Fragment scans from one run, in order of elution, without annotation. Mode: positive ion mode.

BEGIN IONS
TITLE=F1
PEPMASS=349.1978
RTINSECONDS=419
349.1982 100
347.2960 18
334.1199 13
163.1118 12
329.2868 11
157.0624 11
347.1842 9
290.1748 9
145.1035 8
147.0834 7
173.0930 7
124.0788 7
249.1776 6
161.0970 6
217.0830 6
247.0810 6
331.2952 6
153.0904 6
265.1091 5
306.0758 5
347.2203 5
END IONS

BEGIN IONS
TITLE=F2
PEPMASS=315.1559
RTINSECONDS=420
149.0595 100
105.0331 22
150.0638 10
313.2579 9
297.1889 8
142.1172 8
313.1706 6
297.2506 5
206.1631 5
253.0284 5
119.0862 4
270.2071 4
289.1695 4
147.0842 4
187.1125 4
END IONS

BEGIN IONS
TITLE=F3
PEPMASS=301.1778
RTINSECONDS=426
301.1772 100
299.1609 8
173.0945 3
285.1488 3
297.1087 2
104.0942 2
269.1423 2
279.1425 2
169.1221 2
143.9868 2
179.0644 2
137.1004 2
245.0578 2
279.0921 2
245.1238 2
109.1004 2
137.1317 2
205.0799 1
261.0923 1
END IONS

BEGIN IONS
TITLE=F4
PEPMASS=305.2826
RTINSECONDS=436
305.2840 100
303.1519 26
303.2690 19
303.1973 18
280.2069 11
163.1124 10
191.1374 9
151.1030 8
295.1912 8
288.1665 8
119.0854 7
205.1504 7
245.1530 6
263.2032 6
293.1622 6
260.2026 6
287.1703 5
END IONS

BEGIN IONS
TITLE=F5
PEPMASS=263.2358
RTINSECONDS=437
263.2377 100
136.1149 47
250.1521 45
261.2133 39
135.1224 37
124.0720 33
173.1288 32
178.1572 31
121.0848 30
234.2205 29
127.0635 25
136.0416 25
224.9724 24
182.1557 24
108.0827 23
247.2169 23
222.9931 22
146.8891 22
252.1246 22
107.0717 22
126.0925 21
244.1780 20
END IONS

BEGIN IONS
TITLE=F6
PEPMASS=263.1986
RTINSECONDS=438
263.2013 100
245.1938 89
261.2203 89
210.1894 80
234.2228 80
247.2000 73
251.1276 73
261.1808 64
177.0550 62
250.0634 60
135.0802 58
178.1603 57
185.1318 57
223.1712 57
150.1050 56
203.1416 55
154.1598 54
165.1217 53
179.0666 53
91.0530 52
147.0766 50
122.1001 50
END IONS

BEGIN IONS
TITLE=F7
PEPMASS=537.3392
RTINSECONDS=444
537.3358 100
374.2862 19
281.2420 16
279.1958 12
307.2254 10
261.1792 10
289.1798 10
301.1373 8
453.7966 8
269.2045 7
419.7535 7
177.1715 7
408.0805 7
183.0701 7
430.3154 7
280.2343 6
282.2466 6
279.2328 6
281.1685 5
439.2260 5
299.1693 4
307.1622 4
END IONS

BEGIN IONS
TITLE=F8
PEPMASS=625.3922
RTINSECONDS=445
625.3906 100
337.1046 20
365.1353 19
259.0140 10
315.2952 10
249.0893 8
585.3845 8
547.3503 8
313.1713 8
623.3747 8
476.2376 8
155.0726 7
333.1603 7
359.2151 6
338.1040 5
315.1945 5
END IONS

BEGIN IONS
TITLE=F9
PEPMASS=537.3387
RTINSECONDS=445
537.3391 100
374.2888 16
291.1868 10
307.0928 10
145.0125 9
281.2404 9
298.0810 8
379.1743 8
407.1552 8
205.1050 8
106.0481 7
303.1484 7
156.0737 6
522.2966 6
375.2916 6
277.2059 6
259.1598 6
265.2105 6
271.1725 6
END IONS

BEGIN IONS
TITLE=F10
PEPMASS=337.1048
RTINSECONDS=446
337.1041 100
335.1786 6
280.2036 5
201.1312 5
230.1565 5
317.1716 4
138.0650 4
335.2478 4
121.0969 4
334.2677 4
161.0986 4
335.1236 3
319.2278 3
END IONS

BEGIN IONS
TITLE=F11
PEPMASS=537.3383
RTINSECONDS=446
537.3372 100
374.2933 18
184.0698 9
307.0938 9
279.2238 8
343.1584 7
373.1110 7
279.1942 7
158.1535 6
508.1653 6
286.0094 6
211.2052 6
266.1393 6
535.2729 6
337.1064 6
237.0846 5
288.2258 5
521.2978 5
337.1742 5
333.1688 4
535.3250 4
301.1467 4
END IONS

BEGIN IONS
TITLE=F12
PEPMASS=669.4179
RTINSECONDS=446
669.4135 100
365.1335 10
337.1173 8
397.2574 8
438.2022 8
133.0876 7
448.0594 5
END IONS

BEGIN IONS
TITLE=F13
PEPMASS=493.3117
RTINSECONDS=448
493.3135 100
235.1645 17
281.2430 14
225.1087 13
142.0651 7
300.6756 7
381.1831 7
340.7054 7
380.2323 7
301.1331 6
259.1276 6
460.3048 5
184.0728 5
266.2442 5
207.1748 5
293.2086 5
289.1803 5
249.1448 5
297.2331 5
276.1633 5
257.1547 4
409.2163 4
END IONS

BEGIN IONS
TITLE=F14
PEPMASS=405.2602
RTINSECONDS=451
405.2590 100
203.1453 14
273.1474 12
191.0971 12
133.0646 11
341.2011 9
252.2380 9
293.0990 9
167.0696 8
329.1474 8
397.0036 8
383.7679 8
349.1663 7
383.2693 7
335.1583 7
277.1631 7
195.1729 6
243.1628 6
293.1293 6
171.0996 6
259.1127 6
403.3251 6
END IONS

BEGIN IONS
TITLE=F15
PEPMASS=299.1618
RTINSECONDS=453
299.1619 100
257.1512 7
297.1808 6
257.2480 5
280.2377 4
282.2826 4
215.1485 4
78.9992 3
246.1196 3
179.7886 3
206.8119 3
136.9188 3
141.1279 3
281.6971 3
217.1661 3
262.1879 3
91.0530 3
107.0460 3
129.0686 3
279.2391 2
235.2032 2
247.2503 2
END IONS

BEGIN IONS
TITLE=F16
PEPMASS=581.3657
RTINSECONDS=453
581.3637 100
301.1388 12
337.0986 5
299.1592 4
307.2293 4
303.2324 4
303.1880 3
269.2073 3
111.0405 3
171.0650 3
509.2779 3
365.1443 3
302.1367 3
121.0717 2
186.0840 2
214.1151 2
252.1340 2
321.2383 2
307.1862 2
301.2223 2
300.1715 2
577.4188 2
END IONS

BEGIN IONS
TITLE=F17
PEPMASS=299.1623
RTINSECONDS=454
299.1612 100
282.2797 5
297.2424 3
257.2466 3
259.1670 3
295.0842 3
161.1313 2
279.2268 2
230.0992 2
168.1485 2
145.0087 2
198.2226 2
284.2340 2
107.0831 2
297.2898 2
205.1979 2
258.1584 2
297.1537 2
169.0901 2
191.1772 2
275.1664 2
275.2558 1
END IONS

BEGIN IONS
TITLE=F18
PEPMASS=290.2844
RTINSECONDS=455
290.2821 100
179.1004 13
143.0172 9
187.0734 9
217.1983 9
98.9744 8
227.1762 8
288.2271 8
288.2795 7
233.1520 7
193.1211 6
109.1069 6
131.0814 6
215.1415 6
219.2129 6
275.2390 6
253.2091 6
191.0994 5
END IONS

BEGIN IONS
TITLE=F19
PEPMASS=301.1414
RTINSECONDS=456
299.1607 100
301.1416 98
135.1281 6
278.6941 6
239.2478 5
256.1381 5
81.8851 5
189.1638 5
212.2411 5
145.0990 5
165.0875 5
259.1689 5
189.1320 4
224.1646 4
END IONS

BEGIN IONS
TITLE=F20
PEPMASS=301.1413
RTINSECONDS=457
301.1414 100
299.1623 25
282.2780 6
255.2064 5
170.1324 5
137.0631 5
154.9633 5
195.1738 5
265.2554 4
263.0766 4
173.1014 4
257.2455 4
129.0224 3
257.1707 3
245.0789 3
END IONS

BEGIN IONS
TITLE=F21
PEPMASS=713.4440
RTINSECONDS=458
713.4432 100
709.5191 6
365.1395 3
248.1204 3
437.2451 2
516.3350 2
145.0700 2
604.6974 2
435.1868 2
710.5325 2
266.2509 2
339.1862 2
419.1725 2
693.4498 2
END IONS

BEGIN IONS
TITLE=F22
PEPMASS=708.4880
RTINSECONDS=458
708.4843 100
233.1908 35
365.1309 30
277.2180 27
184.0730 18
165.0871 16
706.5302 16
353.2263 13
415.2387 13
200.1368 11
573.4549 11
121.0650 10
133.0860 9
171.0005 9
317.1993 9
395.1815 9
435.2231 8
337.1958 8
361.2328 8
366.1406 8
579.3312 8
301.1269 8
END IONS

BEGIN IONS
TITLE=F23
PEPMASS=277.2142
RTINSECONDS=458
149.0235 100
150.0272 14
277.2180 13
275.1966 8
205.0832 8
161.0968 5
173.0951 5
221.1169 5
179.1053 5
275.2346 4
251.1748 4
149.1100 4
235.1709 4
END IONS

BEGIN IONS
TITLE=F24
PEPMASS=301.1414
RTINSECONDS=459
301.1414 100
299.1637 11
285.2834 7
139.0470 4
159.1167 4
258.1525 4
253.1919 4
212.2337 3
281.2473 3
299.2534 3
128.1392 3
261.1894 3
END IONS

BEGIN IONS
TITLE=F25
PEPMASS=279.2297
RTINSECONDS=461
149.0234 100
279.2292 10
150.0255 8
277.2532 8
121.0270 8
277.1568 4
END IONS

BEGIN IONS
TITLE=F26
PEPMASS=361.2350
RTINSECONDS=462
361.2327 100
163.0751 46
105.0319 8
164.0766 7
299.1945 5
317.1577 4
106.0410 4
113.0573 4
345.3354 4
257.1290 4
191.0669 4
305.1720 4
313.1430 3
130.0072 3
178.1297 3
147.0847 2
END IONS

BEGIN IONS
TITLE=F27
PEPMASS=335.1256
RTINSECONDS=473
335.1245 100
333.1664 48
333.2331 18
280.2578 8
137.0584 8
177.1237 7
179.1410 7
280.1035 6
207.1722 6
293.1650 6
245.2272 5
304.1964 5
164.0398 5
217.0662 5
245.0825 5
315.1668 5
135.1189 5
209.0798 5
149.0554 4
333.3088 4
249.1399 3
295.1915 3
END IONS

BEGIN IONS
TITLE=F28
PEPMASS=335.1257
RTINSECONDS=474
335.1252 100
333.1655 23
319.2324 5
332.3337 4
292.1125 4
297.1957 4
323.1695 4
94.0742 4
273.2239 4
315.1605 4
280.2650 3
317.2792 3
333.2766 3
138.0919 3
293.1729 3
333.2343 3
333.3432 3
END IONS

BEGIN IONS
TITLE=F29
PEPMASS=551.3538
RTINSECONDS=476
551.3546 100
301.1406 21
273.1842 15
277.1381 11
283.2234 10
335.1265 10
331.1806 8
548.3698 8
239.1986 8
275.1615 7
226.0295 7
526.9868 7
273.1498 7
447.3586 6
513.7487 6
287.1545 6
549.3378 6
345.1951 6
302.1472 6
447.1630 5
273.1063 5
200.0966 5
END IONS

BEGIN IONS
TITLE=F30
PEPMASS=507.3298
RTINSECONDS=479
301.1421 100
507.3291 79
302.1446 14
143.0815 4
445.7198 4
200.1072 4
END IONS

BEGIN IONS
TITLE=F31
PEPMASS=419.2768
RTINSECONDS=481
419.2758 100
209.1914 60
210.1905 29
111.0812 10
363.3906 6
374.7763 6
105.0725 6
417.2932 6
162.0717 6
334.6571 5
171.0623 5
210.1591 5
416.3905 5
332.2520 5
377.1378 5
211.1030 5
375.3287 4
417.3389 4
301.1595 4
311.2346 4
121.1012 4
END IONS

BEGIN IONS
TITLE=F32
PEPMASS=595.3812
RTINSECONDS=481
595.3808 100
319.2256 4
199.0923 3
301.1402 3
283.2223 2
509.2780 2
284.2304 2
333.1686 2
321.1748 2
337.1023 2
200.0994 2
578.2386 2
225.1124 2
317.2065 2
510.2762 2
587.3301 2
593.3768 2
307.2529 1
359.2592 1
186.0800 1
293.1681 1
184.0691 1
END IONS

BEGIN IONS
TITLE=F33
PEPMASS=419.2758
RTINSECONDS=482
419.2760 100
209.1900 61
210.1924 14
229.1588 5
211.2009 5
133.1472 5
172.0652 5
402.3114 4
158.0909 4
171.0601 4
416.3152 4
293.1361 3
301.1434 3
406.1694 3
139.1092 3
227.2018 3
END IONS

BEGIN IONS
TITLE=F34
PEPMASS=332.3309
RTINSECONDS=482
332.3282 100
240.2691 32
149.0575 18
298.2252 11
218.1635 9
175.1231 9
97.0644 9
131.0852 9
205.1192 9
255.0952 9
286.2515 8
137.1399 8
123.1144 8
246.1773 8
330.1863 7
174.0989 7
330.2613 6
305.1551 6
END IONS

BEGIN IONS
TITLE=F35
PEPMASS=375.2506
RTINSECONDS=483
375.2491 100
373.2315 9
355.2924 9
219.1369 8
355.1911 7
289.2877 7
301.0894 7
326.3196 7
329.2689 7
373.3128 7
141.0664 6
343.2598 6
122.1004 5
315.2009 5
372.2057 5
359.2966 5
283.2534 4
END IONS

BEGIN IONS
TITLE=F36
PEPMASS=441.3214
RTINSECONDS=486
231.1712 100
232.1732 22
315.1774 16
209.1867 15
249.1835 13
441.3165 11
250.1893 8
291.2303 6
316.1924 6
281.1096 6
165.0899 5
209.1133 5
439.3049 5
216.1471 5
119.0515 4
177.1424 4
335.2688 4
111.0804 4
END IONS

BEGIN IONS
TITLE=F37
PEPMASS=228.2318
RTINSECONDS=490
228.2318 100
209.1508 9
185.0939 8
212.1451 6
97.1017 6
196.1253 6
175.1153 6
151.0351 6
186.0313 5
155.1401 5
102.0845 5
200.1241 4
END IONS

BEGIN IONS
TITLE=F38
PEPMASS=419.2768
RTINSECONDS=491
419.2756 100
209.1890 12
210.1942 3
293.1357 2
155.0711 2
287.1506 2
211.1935 2
195.1006 1
112.0453 1
165.0896 1
206.9262 1
142.0597 1
325.2357 1
279.0827 1
398.2013 1
333.1737 1
115.8508 1
277.2186 1
269.1945 1
280.1336 1
312.2679 1
156.0637 1
END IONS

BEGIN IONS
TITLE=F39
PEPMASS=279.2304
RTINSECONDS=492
149.0226 100
223.2044 24
277.2529 14
277.2100 13
150.0265 11
279.2321 11
121.0292 9
136.0862 8
137.1315 8
234.2189 8
263.2434 7
167.0336 7
149.0566 7
119.0558 6
150.1269 6
263.1904 6
240.1438 6
203.1415 6
163.1520 6
268.1685 6
136.1333 6
195.1488 6
END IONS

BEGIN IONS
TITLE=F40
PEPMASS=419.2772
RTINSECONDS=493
419.2752 100
209.1918 10
210.1911 3
293.1339 3
399.2136 2
294.1440 2
195.0570 2
417.3767 2
137.0513 2
171.0612 1
172.0833 1
417.2977 1
111.1158 1
141.0521 1
216.0973 1
191.1767 1
223.2059 1
155.0659 1
156.0666 1
142.0609 1
385.2481 1
END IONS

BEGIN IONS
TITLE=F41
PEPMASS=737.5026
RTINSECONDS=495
737.5007 100
484.2304 8
433.1705 6
733.5493 6
320.6786 6
365.1249 6
544.4365 6
104.1083 5
365.9234 5
403.1414 5
479.2542 5
481.3447 5
413.2616 4
480.2962 4
333.1734 4
379.2049 4
324.1136 4
361.2161 3
END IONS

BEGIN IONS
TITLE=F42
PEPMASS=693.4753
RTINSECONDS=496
693.4753 100
401.2256 6
262.1537 5
184.0778 5
506.3239 4
598.3802 4
507.3672 4
409.1293 4
243.1287 4
333.1731 4
279.2306 3
347.2197 3
319.2184 3
383.1681 3
375.2484 3
691.4171 3
414.2621 3
415.2002 3
END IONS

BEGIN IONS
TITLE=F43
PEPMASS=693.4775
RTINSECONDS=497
693.4725 100
337.0978 7
689.5117 6
387.7065 5
690.9508 4
379.3211 4
335.1785 4
371.2957 4
387.2120 3
413.2660 3
415.2880 3
375.2610 3
184.0712 3
361.1649 3
677.5228 3
353.1710 3
392.2804 3
END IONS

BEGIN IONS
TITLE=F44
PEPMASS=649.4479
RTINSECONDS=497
649.4473 100
337.1036 15
367.2048 8
646.4805 8
647.3803 6
333.1642 6
631.4324 6
340.1987 6
137.1375 5
606.5076 5
365.2106 5
319.2253 4
338.1124 4
360.1881 4
353.1755 4
323.2471 4
361.2360 4
339.1093 4
309.2698 4
365.1363 4
397.2509 4
END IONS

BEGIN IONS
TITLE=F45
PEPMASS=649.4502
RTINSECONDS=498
649.4522 100
337.1024 10
334.1710 7
338.1071 7
371.1884 6
375.2488 6
333.1705 6
631.4243 5
393.2792 5
287.2043 4
135.0840 4
321.2806 4
646.4072 4
317.2083 4
336.1736 4
426.6961 4
375.2054 3
307.2885 3
310.1834 3
325.1615 3
223.2019 3
379.1581 3
END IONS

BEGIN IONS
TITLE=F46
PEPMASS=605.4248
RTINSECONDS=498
605.4205 100
333.1666 14
337.1014 11
327.2326 9
311.2495 9
309.2816 8
338.1072 8
301.1403 7
316.2633 6
353.7232 6
365.2806 6
339.1174 6
135.1187 6
147.0759 6
183.0457 6
366.1401 6
140.0265 6
498.3449 6
297.2359 6
381.2492 5
587.4191 5
298.2380 5
END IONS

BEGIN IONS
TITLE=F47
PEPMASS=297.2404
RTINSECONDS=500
297.2394 100
295.2808 19
257.2472 6
277.2542 6
279.1954 6
126.0902 5
257.1846 4
249.2413 4
107.0839 4
294.2859 4
281.2539 3
212.1540 3
253.2542 3
111.0844 3
257.1543 3
109.0895 3
222.1322 3
187.0823 3
106.0706 3
113.0614 3
151.1446 3
195.1752 3
END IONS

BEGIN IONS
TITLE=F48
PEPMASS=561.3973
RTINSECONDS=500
561.3962 100
297.2385 14
309.2755 9
307.2195 6
321.2416 5
298.2487 5
324.2570 5
341.2523 5
543.3809 5
129.0144 5
544.4008 5
311.2532 4
222.2301 4
285.1937 4
120.0866 4
293.2549 4
246.1848 4
403.2345 4
189.0966 4
305.2057 4
225.1854 3
289.2056 3
END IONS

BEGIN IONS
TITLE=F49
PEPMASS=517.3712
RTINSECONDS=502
297.2387 100
517.3704 94
292.2629 16
298.2392 12
293.2507 12
223.2043 10
309.2742 8
310.2471 7
245.1891 6
499.3573 6
299.1599 6
493.5351 6
117.0926 5
143.0694 5
402.2114 5
209.1908 5
293.1724 5
501.3085 5
500.3621 4
325.1916 4
END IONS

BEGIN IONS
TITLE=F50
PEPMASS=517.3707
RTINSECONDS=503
297.2390 100
517.3704 86
292.2590 27
298.2442 14
293.2534 12
223.2041 10
293.2080 6
299.1958 4
310.2732 4
279.2235 4
END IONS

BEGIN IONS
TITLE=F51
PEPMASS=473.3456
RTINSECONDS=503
473.3429 100
249.1840 17
251.1963 9
223.2063 9
245.1893 9
238.2243 7
266.1909 7
315.1806 7
362.7775 6
253.2188 6
239.1964 6
146.1113 6
265.2119 5
225.0753 5
250.2127 5
364.2816 5
370.2679 5
244.1451 5
361.7163 5
161.0585 4
255.1635 4
455.3368 4
END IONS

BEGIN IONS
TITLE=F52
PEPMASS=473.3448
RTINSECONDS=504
473.3433 100
253.2138 24
245.1870 14
223.2063 13
251.1971 10
249.1845 10
263.1978 10
370.7751 9
471.3364 9
161.0616 7
225.0764 7
239.1980 7
246.1876 6
133.0620 6
239.1080 6
204.1288 6
253.1608 5
471.3969 5
253.2684 5
286.2274 5
166.0913 5
337.2095 5
END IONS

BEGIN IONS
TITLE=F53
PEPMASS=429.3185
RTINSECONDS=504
429.3158 100
223.2063 56
209.1897 31
224.2068 13
210.1949 12
125.0921 10
209.1551 7
339.2086 6
205.1339 6
261.1078 6
340.7708 6
395.3246 5
149.1371 5
385.2298 5
285.2962 5
313.1628 5
153.1265 5
299.1472 5
222.1854 5
403.2887 5
111.0839 4
411.2982 4
END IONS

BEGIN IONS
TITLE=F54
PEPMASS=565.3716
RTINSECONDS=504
565.3701 100
297.2383 31
294.2800 16
295.2740 14
223.2034 11
298.2368 9
245.1933 8
326.1952 8
343.1848 7
297.1766 7
337.2080 7
134.8552 7
457.6974 6
269.2071 6
343.1540 6
422.0048 6
329.2610 6
455.3674 6
551.4142 6
340.1785 6
243.1515 6
270.2869 6
END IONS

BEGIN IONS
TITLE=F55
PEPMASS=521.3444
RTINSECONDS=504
297.2385 100
521.3428 53
223.2062 35
301.1420 23
298.2411 21
301.2116 10
519.3743 9
224.2077 8
239.1997 7
245.1856 7
302.1465 6
200.1032 6
302.1746 6
311.2554 6
299.2490 6
303.2324 5
262.1179 5
301.0683 5
163.1543 5
273.7324 5
301.1851 5
235.1765 5
END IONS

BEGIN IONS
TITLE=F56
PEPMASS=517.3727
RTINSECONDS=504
297.2395 100
292.2597 22
517.3678 21
223.2041 17
294.2776 16
298.2404 11
309.2048 8
295.2693 8
293.2503 7
177.1181 6
295.2294 6
499.3567 6
297.1827 5
293.1615 5
233.1861 4
144.9547 4
223.0945 4
294.1835 4
406.3017 4
218.1309 4
END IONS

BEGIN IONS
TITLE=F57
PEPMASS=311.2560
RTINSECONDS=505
311.2563 100
209.1183 40
309.2051 31
237.1111 31
309.2745 30
309.2383 24
291.2623 20
255.1198 18
191.1061 16
153.0573 14
294.1857 12
291.2299 11
292.2830 11
149.0636 11
276.2421 11
106.0777 8
194.9929 8
217.1948 8
294.2675 8
199.1480 8
189.1631 7
251.2420 7
END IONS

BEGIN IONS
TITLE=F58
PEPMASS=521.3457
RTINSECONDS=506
521.3428 100
297.2380 45
301.1407 16
301.1742 9
223.2043 9
298.2431 9
224.2020 7
98.0700 6
386.7785 5
261.1795 4
155.0681 4
519.3021 4
281.2429 4
299.2434 4
END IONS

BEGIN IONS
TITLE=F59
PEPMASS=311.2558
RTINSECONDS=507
311.2554 100
309.2710 27
237.1095 23
255.1242 14
209.1163 13
309.2410 13
291.2548 11
293.2538 11
191.1043 10
309.2034 9
291.1680 8
263.2431 8
297.2194 7
286.9145 7
268.2227 7
277.1852 7
111.0424 7
279.2220 6
153.0572 6
256.1297 6
150.1330 6
179.1779 5
END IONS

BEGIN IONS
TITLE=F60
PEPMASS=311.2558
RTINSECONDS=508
311.2542 100
237.1148 29
209.1140 29
255.1258 23
309.2378 16
309.2770 15
291.2672 12
192.1101 10
135.1150 10
109.0314 9
209.2298 9
293.1707 8
111.0520 8
212.0614 7
210.1151 7
151.0542 7
123.0812 6
163.1215 6
154.1843 6
296.2090 6
198.8136 6
290.1731 6
END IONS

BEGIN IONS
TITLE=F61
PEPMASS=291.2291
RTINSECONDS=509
275.2562 100
291.2273 75
107.0686 60
126.0911 38
277.2549 38
221.1168 37
119.0846 36
289.2107 36
276.2655 30
277.2085 23
133.1075 22
268.1767 22
135.1003 21
246.2161 21
167.1133 21
193.1286 21
231.1699 21
179.1144 20
262.2503 18
259.1285 18
273.2242 17
169.1966 16
END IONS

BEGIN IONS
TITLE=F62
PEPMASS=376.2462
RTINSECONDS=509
376.2461 100
374.2291 9
359.2961 8
157.0848 7
349.2268 7
181.1243 7
355.7739 7
362.3409 7
102.9549 6
245.0846 6
192.0743 6
317.2298 6
368.2746 6
207.1916 6
316.2190 6
359.2223 6
374.3192 6
151.0935 5
149.0235 5
239.1962 4
195.1221 4
318.2146 4
END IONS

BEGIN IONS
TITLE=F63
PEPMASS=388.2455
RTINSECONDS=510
388.2442 100
149.0236 22
385.2880 13
190.1223 12
167.1750 11
258.1249 9
239.2054 7
167.1082 6
184.0721 6
262.1784 6
279.0807 6
277.1451 6
352.3541 6
369.2630 5
END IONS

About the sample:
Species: Tunicata
Acquired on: Bruker Maxis qTOF
Preparation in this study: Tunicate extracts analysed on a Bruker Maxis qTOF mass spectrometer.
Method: Bruker Maxis qTOF
Setting: South Africa marine collection
Material: tunicate extract
Dataset: South African Tunicate Collection
Tags: Tunicates
